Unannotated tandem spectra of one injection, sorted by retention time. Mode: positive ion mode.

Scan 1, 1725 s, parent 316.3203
57.0721, 5 / 57.0766, 16 / 70.0682, 15 / 71.0894, 51 / 84.9568, 13 / 88.0765, 48
102.0946, 29 / 106.0889, 108 / 170.9367, 37 / 214.9264, 10 / 283.0655, 12 / 316.3242, 999

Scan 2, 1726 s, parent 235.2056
50.0211, 211 / 51.9468, 108 / 55.9347, 335 / 57.0737, 959 / 67.0577, 244 / 71.9521, 63
72.9360, 287 / 77.0386, 328 / 79.0615, 66 / 84.9549, 413 / 88.9825, 282 / 89.0397, 141
105.0294, 459 / 105.0401, 115 / 107.0916, 77 / 111.0533, 236 / 123.0427, 248 / 130.9128, 171
133.0700, 258 / 134.8922, 260 / 148.9106, 820 / 149.9169, 274 / 152.9892, 92 / 155.0674, 186
156.8987, 187 / 162.0984, 95 / 163.0864, 95 / 164.9063, 96 / 175.9181, 99 / 177.0524, 298
179.0821, 400 / 179.1055, 999 / 180.9068, 502 / 193.9257, 312 / 217.1165, 660 / 235.2049, 801

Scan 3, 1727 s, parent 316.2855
55.9392, 249 / 57.0740, 108 / 88.0816, 67 / 96.9269, 141 / 106.0878, 369 / 116.0715, 999
116.0755, 154 / 170.9356, 94 / 172.9806, 584 / 198.0371, 101

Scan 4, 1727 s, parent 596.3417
57.0745, 70 / 83.0799, 56 / 123.0044, 68 / 149.0861, 150 / 267.9897, 50 / 293.2160, 105
355.0827, 58 / 356.0594, 464 / 365.2513, 353 / 365.2701, 999 / 478.6888, 269

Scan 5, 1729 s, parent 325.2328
98.9738, 86 / 112.9966, 92 / 149.0291, 422 / 202.0471, 368 / 209.1118, 999 / 237.1189, 399
265.8754, 422 / 280.1037, 289

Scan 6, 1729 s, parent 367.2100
72.0815, 207 / 149.0179, 298 / 169.0477, 317 / 193.0090, 339 / 203.8454, 232 / 237.1471, 376
279.1573, 272 / 307.8576, 999

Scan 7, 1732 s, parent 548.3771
75.0460, 45 / 131.0712, 99 / 163.1117, 244 / 191.1794, 96 / 219.1709, 103 / 219.1865, 154
221.1392, 129 / 221.1875, 103 / 293.2093, 401 / 365.2672, 999 / 531.3589, 500

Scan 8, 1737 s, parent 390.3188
73.0492, 217 / 133.0131, 63 / 207.0300, 73 / 249.9887, 48 / 250.9699, 86 / 250.9892, 54
252.9601, 149 / 252.9743, 54 / 266.9970, 214 / 267.9985, 145 / 268.9960, 638 / 269.9863, 45
281.0478, 46 / 282.0535, 46 / 283.0419, 160 / 357.0656, 999 / 373.0999, 79

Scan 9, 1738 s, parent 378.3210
55.0559, 204 / 73.0669, 999 / 145.1241, 221

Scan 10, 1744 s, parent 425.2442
83.0517, 104 / 167.0930, 59 / 169.0975, 89 / 172.9928, 60 / 179.0242, 92 / 181.0979, 93
197.0406, 64 / 211.0522, 100 / 219.0501, 203 / 219.0623, 170 / 225.0685, 69 / 235.0840, 70
237.0626, 106 / 249.0735, 461 / 249.0896, 325 / 253.1004, 55 / 253.1155, 182 / 267.0753, 112
267.1071, 112 / 295.1601, 79 / 307.1373, 301 / 319.1438, 983 / 323.1764, 999 / 337.1340, 126
337.1724, 610 / 355.1590, 108 / 355.1740, 302 / 365.1927, 460 / 389.2060, 136 / 407.2359, 463

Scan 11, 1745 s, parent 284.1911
72.9362, 53 / 73.0281, 47 / 73.9439, 48 / 77.0369, 183 / 90.9084, 119 / 98.9730, 55
105.0351, 426 / 118.9206, 136 / 133.0842, 64 / 134.0967, 64 / 143.8664, 125 / 149.0597, 999
152.0593, 103 / 156.8906, 52 / 157.8626, 52 / 166.9632, 72 / 172.8592, 164 / 173.8595, 128
174.9021, 73 / 182.8909, 56 / 192.0034, 77 / 198.1025, 59 / 200.8531, 197 / 201.8644, 118
224.0698, 42 / 224.9230, 62 / 239.1440, 64 / 242.8762, 216 / 242.9246, 43 / 250.1583, 66
264.8659, 68 / 266.1440, 90 / 267.1458, 91 / 268.0150, 182 / 284.1872, 327

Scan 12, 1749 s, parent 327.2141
77.0387, 105 / 80.9756, 135 / 98.9846, 999 / 151.0556, 60 / 152.0623, 315 / 153.0693, 136
168.0587, 107 / 174.9928, 128 / 184.8637, 55 / 187.0308, 43 / 215.0279, 260 / 226.0718, 54
227.0862, 119 / 228.1011, 54 / 233.0429, 50 / 251.0474, 153 / 327.2121, 143

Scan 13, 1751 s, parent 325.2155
73.0644, 999 / 84.9640, 142 / 202.0411, 219 / 213.0805, 75 / 213.0939, 150 / 220.8810, 305
280.0920, 946 / 307.1487, 270

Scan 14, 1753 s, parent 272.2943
57.0727, 118 / 62.0659, 123 / 71.9547, 145 / 84.9592, 333 / 84.9646, 115 / 128.0544, 70
132.9610, 108 / 140.8727, 74 / 149.0784, 304 / 152.0664, 154 / 156.8912, 999 / 198.0928, 131
230.8812, 95 / 254.2483, 149 / 254.2558, 99

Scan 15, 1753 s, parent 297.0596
73.0491, 104 / 88.0217, 47 / 116.0549, 78 / 133.0141, 41 / 148.0271, 59 / 178.9997, 70
191.0011, 178 / 202.9955, 50 / 205.0156, 160 / 207.0318, 182 / 248.9884, 620 / 265.0198, 549
281.0522, 999

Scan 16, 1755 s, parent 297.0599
59.9923, 58 / 73.0484, 102 / 88.0223, 115 / 116.0531, 185 / 148.0245, 151 / 178.9997, 73
191.0003, 195 / 203.0002, 65 / 205.0166, 122 / 207.0306, 218 / 248.9876, 659 / 265.0193, 551
281.0499, 999

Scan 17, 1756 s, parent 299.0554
59.9924, 56 / 72.0796, 62 / 88.0226, 95 / 90.0172, 69 / 98.9748, 75 / 107.0902, 45
116.0502, 272 / 147.9809, 53 / 148.0339, 80 / 150.0119, 53 / 156.9721, 55 / 177.9804, 77
192.9977, 141 / 194.9816, 81 / 203.9937, 62 / 204.9931, 83 / 205.0152, 187 / 207.0121, 152
207.0262, 63 / 209.0341, 136 / 222.9634, 65 / 248.9870, 137 / 250.9899, 646 / 253.2488, 104
257.8326, 70 / 265.0259, 118 / 267.0034, 107 / 267.0181, 496 / 281.0447, 97 / 281.0607, 49
283.0406, 300 / 283.0542, 999

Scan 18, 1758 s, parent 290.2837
65.0387, 32 / 88.0744, 74 / 91.0557, 723 / 143.0703, 42 / 156.8813, 33 / 172.1453, 46
198.2264, 43 / 202.8974, 62 / 242.2478, 312 / 290.2803, 999

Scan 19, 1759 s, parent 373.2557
73.0479, 338 / 75.0457, 81 / 205.0080, 41 / 224.9321, 79 / 250.9765, 264 / 251.9711, 68
252.9669, 456 / 267.0021, 330 / 268.0024, 133 / 268.9962, 999 / 270.9673, 44 / 281.0544, 46
283.0478, 211 / 357.0664, 513

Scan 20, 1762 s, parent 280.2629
57.0706, 62 / 65.0405, 47 / 93.0356, 87 / 94.0375, 41 / 121.0288, 106 / 122.0312, 112
129.0673, 46 / 149.0228, 999 / 150.0260, 810 / 156.8892, 52 / 174.0601, 41 / 201.0458, 113
202.0522, 168

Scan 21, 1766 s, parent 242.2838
56.9473, 97 / 57.0760, 19 / 72.9358, 60 / 90.9024, 12 / 97.9693, 57 / 113.9686, 68
140.9592, 60 / 141.9539, 207 / 172.8591, 129 / 242.2814, 999

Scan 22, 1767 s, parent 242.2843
55.9385, 75 / 56.9453, 142 / 57.0712, 31 / 71.0904, 73 / 72.9356, 77 / 72.9438, 55
84.9551, 23 / 97.9700, 160 / 98.9734, 12 / 100.9321, 26 / 112.9875, 26 / 114.9605, 35
140.9479, 20 / 141.9592, 294 / 155.0023, 41 / 172.8564, 54 / 172.8663, 132 / 182.9645, 44
185.0790, 34 / 200.8709, 76 / 201.0142, 47 / 209.0158, 47 / 213.8917, 24 / 224.1026, 37
242.2825, 999

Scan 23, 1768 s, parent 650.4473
149.0782, 339 / 165.0930, 153 / 221.1332, 236 / 277.2106, 140 / 277.2224, 132 / 283.1469, 267
503.7155, 178 / 633.4117, 999

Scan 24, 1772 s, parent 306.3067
58.0683, 65 / 59.0722, 27 / 65.0416, 23 / 66.0447, 12 / 91.0558, 186 / 92.0580, 231
93.0612, 39 / 171.1388, 14 / 204.8835, 11 / 212.2366, 31 / 213.2396, 202 / 214.2421, 149
306.3055, 999

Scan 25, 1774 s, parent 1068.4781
155.0720, 228 / 173.0773, 69 / 241.1114, 95 / 259.1172, 84 / 327.1257, 126 / 363.1640, 67
413.1671, 71 / 431.1806, 73 / 431.1890, 272 / 517.2083, 119 / 603.2423, 129 / 775.3193, 97
996.8381, 55 / 1068.4626, 999

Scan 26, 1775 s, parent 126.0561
53.0419, 72 / 55.9367, 258 / 55.9578, 332 / 56.9689, 112 / 57.9365, 225 / 67.9355, 203
71.9535, 999 / 84.9607, 409

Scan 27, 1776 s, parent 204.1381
91.0541, 64 / 130.0682, 117 / 131.0756, 101 / 146.0797, 115 / 147.1046, 43 / 174.0926, 195
174.1144, 43 / 188.1056, 999 / 189.1165, 425 / 204.1370, 832

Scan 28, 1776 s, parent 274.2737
77.0422, 67 / 88.0776, 36 / 102.0939, 23 / 122.9903, 34 / 170.8914, 30 / 173.0505, 45
201.0476, 380 / 256.2699, 104 / 274.2717, 999

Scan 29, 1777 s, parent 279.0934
121.0301, 73 / 149.0229, 999 / 201.0439, 137

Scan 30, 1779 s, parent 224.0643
73.0514, 172 / 96.9374, 169 / 118.9984, 86 / 134.0167, 45 / 141.9331, 47 / 161.9502, 75
163.9736, 100 / 164.9869, 50 / 165.9866, 145 / 189.0290, 54 / 190.0257, 68 / 191.0016, 54
191.0168, 41 / 192.0028, 947 / 207.0374, 127 / 208.0351, 999

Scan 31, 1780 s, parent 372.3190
73.0477, 281 / 74.0488, 163 / 129.0589, 54 / 133.0146, 109 / 134.0216, 44 / 149.0455, 58
178.9730, 101 / 179.9623, 89 / 204.0006, 54 / 208.0382, 55 / 222.9296, 42 / 248.9873, 179
249.9903, 112 / 250.9605, 120 / 251.9656, 426 / 252.9474, 45 / 266.0123, 154 / 266.0394, 46
266.9967, 239 / 267.9991, 999 / 269.9686, 47 / 281.0551, 48 / 282.0485, 286 / 340.0407, 70
355.1136, 240 / 356.0702, 676

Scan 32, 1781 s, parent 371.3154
73.0489, 280 / 101.0627, 67 / 129.0524, 76 / 133.0133, 65 / 147.0667, 56 / 149.0454, 52
178.9642, 68 / 192.9793, 42 / 205.0138, 48 / 207.0295, 100 / 222.9381, 106 / 248.9885, 211
250.9674, 540 / 252.9504, 65 / 265.0215, 44 / 265.0318, 57 / 267.0001, 999 / 268.9739, 128
281.0481, 237 / 355.0712, 359

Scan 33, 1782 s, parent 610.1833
73.0499, 116 / 147.0660, 183 / 221.0841, 329 / 250.9673, 96 / 265.0166, 66 / 267.0008, 557
281.0517, 673 / 326.9669, 91 / 355.0403, 57 / 355.0719, 999 / 384.9658, 119 / 400.9786, 141
400.9945, 692 / 415.0371, 164 / 577.1334, 48

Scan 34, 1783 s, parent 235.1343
55.9430, 279 / 57.0724, 811 / 84.9640, 86 / 130.9055, 213 / 132.9821, 323 / 150.9268, 229
179.1098, 999

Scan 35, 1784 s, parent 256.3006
72.9443, 53 / 74.9332, 162 / 97.9661, 247 / 140.9201, 704 / 165.0757, 160 / 180.0772, 502
182.0931, 589 / 256.2980, 999

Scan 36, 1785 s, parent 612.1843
73.0493, 131 / 149.0670, 47 / 221.0900, 229 / 267.0008, 817 / 267.9955, 126 / 268.9905, 126
281.0387, 290 / 281.0558, 64 / 283.0562, 97 / 326.9669, 70 / 355.0781, 380 / 356.0769, 435
357.0624, 872 / 357.0948, 73 / 402.9507, 116 / 402.9804, 193 / 417.0251, 157 / 612.1838, 999

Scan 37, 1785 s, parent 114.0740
53.0429, 156 / 55.0577, 278 / 55.9364, 759 / 72.9384, 999 / 77.0407, 188 / 86.0575, 50

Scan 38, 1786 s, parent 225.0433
57.9375, 78 / 70.9601, 43 / 116.9963, 166 / 120.9888, 113 / 162.9529, 344 / 166.9808, 348
177.9728, 68 / 190.9870, 283 / 191.0036, 354 / 192.9921, 833 / 193.0032, 160 / 208.0351, 222
209.0320, 999

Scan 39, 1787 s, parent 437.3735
95.0857, 66 / 105.0676, 116 / 133.0981, 79 / 290.2439, 77 / 385.3139, 999 / 402.3217, 364
402.3452, 182 / 403.3120, 228 / 419.3556, 47

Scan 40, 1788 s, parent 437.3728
135.1177, 84 / 241.1861, 452 / 384.3159, 427 / 384.3504, 570 / 385.3125, 999 / 402.3421, 948
420.3538, 149

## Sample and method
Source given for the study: vinegar
MS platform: Agilent 5977B,  TripleTOF5600
Material: commercial vinegar
Project: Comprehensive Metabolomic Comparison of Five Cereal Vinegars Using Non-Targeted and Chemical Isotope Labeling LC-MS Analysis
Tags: GC-MS, LC-MS
Accession: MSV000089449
